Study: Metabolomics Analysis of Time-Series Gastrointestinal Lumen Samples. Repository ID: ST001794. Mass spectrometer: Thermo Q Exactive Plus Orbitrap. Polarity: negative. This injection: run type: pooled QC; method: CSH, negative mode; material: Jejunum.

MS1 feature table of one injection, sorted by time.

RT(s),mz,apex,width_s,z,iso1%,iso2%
362,344.9292,1.6e5,5,-,-,-
362,269.0875,1.5e5,4,-,-,-
362,201.0243,1.5e5,2,-,-,-
362,276.9420,1.4e5,4,-,-,-
362,146.8749,1.1e5,3,-,-,-
362,358.1500,8.1e5,6,-,-,-
362,710.5018,4.9e5,4,-,-,-
362,449.3110,4.2e5,6,1,35,-
362,507.3729,3.1e5,6,1,21,-
362,635.5342,1.9e5,3,1,44,-
362,771.6171,1.7e5,4,-,-,-
362,434.3370,1.6e5,4,-,-,-
362,146.6273,1.2e5,4,-,-,-
362,577.4131,2.0e5,5,-,-,-
362,642.5296,1.9e5,4,-,-,-
362,496.8886,1.5e5,5,-,-,-
363,143.1062,3.1e5,52,-,-,-
363,298.1290,2.3e5,9,-,-,-
363,316.1031,2.2e5,8,-,-,-
363,910.0084,1.4e5,4,-,-,-
363,344.1344,2.2e5,7,-,-,-
363,619.4595,2.0e5,4,-,-,-
364,212.0549,3.8e5,48,-,-,-
364,387.0251,1.9e5,13,-,-,-
364,508.3479,1.6e5,4,-,-,-
365,239.0948,1.2e5,3,-,-,-
365,236.9703,1.5e5,4,-,-,-
366,806.5913,2.6e5,5,1,59,56
366,838.9778,1.3e5,3,-,-,-
367,199.1693,1.4e5,4,-,-,-
367,212.0150,1.1e6,4,-,-,-
367,501.4301,2.6e5,4,1,43,-
367,212.9262,2.2e5,2,-,-,-
368,214.0650,1.5e5,6,-,-,-
368,920.6492,1.7e5,3,-,-,-
369,234.9198,2.7e5,45,-,-,-
369,212.0960,2.1e5,7,-,-,-
369,116.9709,1.8e5,11,-,-,-
369,213.0189,1.4e5,2,-,-,-
369,292.8906,2.4e5,26,-,-,-
369,137.0260,1.3e5,5,-,-,-
370,563.5028,1.5e5,8,-,-,-
370,358.9451,1.7e5,7,-,-,-
370,269.2480,1.4e5,3,-,-,-
371,213.0218,1.4e5,8,-,-,-
371,404.8959,1.2e5,3,-,-,-
371,381.0079,1.9e5,2,-,-,-
372,850.6165,2.2e5,8,1,57,-
372,806.5898,1.1e5,2,-,-,-
372,814.6401,1.8e5,5,1,64,-
372,874.6607,1.3e5,2,1,40,-
373,292.9451,1.2e5,5,-,-,-
374,297.9967,1.6e5,4,-,-,-
374,599.4878,2.3e5,5,-,-,-
374,501.4303,1.9e5,4,-,-,-
375,126.9997,9.3e5,11,-,-,-
375,233.9231,2.1e5,18,-,-,-
375,575.4434,1.5e5,3,-,-,-
376,212.0517,2.2e5,4,-,-,-
376,846.6208,2.1e5,5,1,69,-
377,210.9304,3.6e5,47,-,-,-
377,220.0191,1.6e5,8,-,-,-
377,213.0192,1.4e5,7,-,-,-
377,137.0259,1.8e5,5,-,-,-
378,208.9336,6.5e5,28,-,-,-
378,156.9420,2.3e5,21,-,-,-
378,439.2823,2.3e5,11,1,25,-
378,171.1377,1.7e5,6,-,-,-
378,213.1326,1.5e5,3,-,-,-
378,359.1524,1.3e5,4,-,-,-
378,868.5277,1.3e5,4,-,-,-
378,332.2694,1.2e5,4,-,-,-
378,800.5410,1.1e6,4,1,42,13
378,625.5034,9.2e5,4,1,44,7
378,601.4590,7.4e5,3,1,34,29
378,139.0055,6.0e5,8,-,-,-
378,445.2202,4.7e5,13,1,31,40
378,409.4039,3.8e5,4,-,-,-
378,449.3111,3.3e5,8,-,-,-
378,325.1833,3.2e5,13,-,-,-
378,483.3263,2.9e5,8,1,24,-
378,492.3607,2.6e5,5,-,-,-
378,786.5259,2.2e5,3,-,-,-
378,297.1519,2.0e5,2,-,-,-
378,619.4607,1.7e5,2,-,-,-
378,795.5939,1.6e5,4,-,-,-
378,230.0480,1.5e5,6,-,-,-
378,227.2007,1.3e5,5,-,-,-
378,611.4883,1.3e5,2,-,-,-
378,753.5464,1.3e5,4,-,-,-
378,179.6346,1.2e5,3,-,-,-
378,215.0034,4.7e5,11,-,-,-
378,288.9079,2.6e5,24,-,-,-
378,135.0343,2.6e5,4,-,-,-
378,232.9782,2.5e5,19,-,-,-
378,116.9270,1.6e5,6,-,-,-
378,470.2671,1.2e5,4,-,-,-
379,286.9110,4.0e5,24,-,-,-
379,311.1677,3.4e5,10,-,-,-
379,211.2259,2.6e5,4,-,-,-
379,394.2617,2.6e5,8,-,-,-
379,882.5442,2.4e5,5,1,71,-
379,155.9455,2.1e5,16,-,-,-
379,344.1344,1.9e5,5,-,-,-
379,294.1783,1.6e5,4,-,-,-
379,776.4961,1.4e5,3,-,-,-
379,268.9005,1.4e5,4,-,-,-
379,156.9795,1.3e5,3,-,-,-
379,212.9264,2.9e5,9,-,-,-
379,508.3480,2.0e5,7,-,-,-
379,156.9959,1.2e5,3,-,-,-
379,450.3137,1.2e5,5,-,-,-
380,176.9480,2.8e5,46,-,-,-
380,701.5350,2.9e5,4,1,64,-
380,445.3526,2.0e5,4,-,-,-
380,137.0260,1.7e5,4,-,-,-
380,265.1470,1.2e5,4,-,-,-
381,677.4900,2.6e5,4,1,44,24
381,393.2946,1.8e5,13,-,-,-
381,917.0158,1.3e5,2,-,-,-
382,545.5377,3.8e5,5,-,-,-
382,642.5313,2.8e5,4,1,23,67
382,624.5558,2.4e5,5,-,-,-
382,264.2892,1.8e5,4,-,-,-
382,212.0144,1.1e6,2,-,-,-
382,627.4747,1.0e6,8,-,-,-
382,652.5226,7.6e5,8,-,-,-
382,600.5117,6.2e5,5,1,35,30
382,628.5471,3.1e5,4,1,21,-
382,135.0344,2.3e5,6,-,-,-
382,630.4756,1.6e5,7,-,-,-
382,212.0926,3.8e5,18,-,-,-
382,637.5033,2.1e5,9,-,-,-
382,212.0993,1.8e5,7,-,-,-
382,253.2165,1.2e5,3,-,-,-
382,403.3054,1.2e5,4,-,-,-
383,212.0584,5.9e5,35,-,-,-
383,934.6643,1.4e5,3,1,43,-
384,126.9997,9.4e5,9,-,-,-
384,212.0516,2.4e5,7,-,-,-
384,409.2439,1.3e5,3,-,-,-
385,269.2480,1.5e5,4,-,-,-
385,653.5254,1.8e5,8,-,-,-
386,292.9451,1.3e5,10,-,-,-
386,628.4783,4.0e5,8,-,-,-
386,933.0284,1.5e5,2,-,-,-
387,629.4718,3.1e5,8,-,-,-
387,116.9709,1.7e5,5,-,-,-
387,213.0212,1.4e5,19,-,-,-
388,345.0145,1.1e5,5,-,-,-
388,626.5268,1.2e5,3,-,-,-
389,139.0055,4.5e5,5,-,-,-
389,577.4131,1.7e5,11,-,-,-
389,370.2427,1.6e5,5,-,-,-
389,140.9848,1.2e5,8,-,-,-
389,492.3607,2.5e5,5,-,-,-
389,344.1344,1.6e5,4,-,-,-
389,336.9088,1.6e5,5,-,-,-
389,382.9140,1.2e5,6,-,-,-
390,619.4603,1.5e5,4,1,36,-
390,819.6379,1.3e5,3,-,-,-
390,297.1522,1.3e5,7,-,-,-
390,721.5419,2.8e5,4,1,50,-
390,483.3263,2.7e5,7,-,-,-
390,660.5196,2.4e5,4,-,-,-
390,212.9259,2.1e5,4,-,-,-
390,414.8860,1.7e5,4,-,-,-
391,491.3580,8.7e5,5,-,-,-
391,279.2320,7.2e5,5,1,20,-
391,680.5090,5.7e5,4,1,50,9
391,293.1749,5.4e5,5,-,-,-
391,449.3110,4.3e5,7,-,-,-
391,298.1291,2.7e5,5,-,-,-
391,135.0344,2.2e5,10,-,-,-
391,212.0961,2.2e5,6,-,-,-
391,445.3524,2.1e5,4,-,-,-
391,316.1030,2.0e5,6,-,-,-
391,169.3836,2.0e5,4,-,-,-
391,220.0190,1.9e5,6,-,-,-
391,705.5512,1.6e5,4,-,-,-
391,434.3369,1.4e5,4,-,-,-
391,465.3255,1.4e5,3,-,-,-
391,578.4152,1.4e5,6,-,-,-
391,440.9966,1.3e5,3,-,-,-
391,707.5263,1.3e5,3,-,-,-
391,218.9625,1.3e5,7,-,-,-
391,139.0054,3.8e5,2,-,-,-
391,482.3316,2.4e5,6,-,-,-
391,358.9450,2.1e5,22,-,-,-
391,394.2617,1.9e5,3,-,-,-
391,282.2511,3.0e5,11,-,-,-
391,507.3734,2.4e5,4,-,-,-
391,287.9934,1.8e5,5,-,-,-
391,795.5925,1.2e5,6,-,-,-
392,212.0517,2.5e5,4,-,-,-
392,334.1057,1.5e5,5,-,-,-
393,644.5379,2.1e5,4,-,-,-
393,148.1116,1.4e5,3,-,-,-
393,118.0283,1.8e5,14,-,-,-
394,139.0054,4.2e5,2,-,-,-
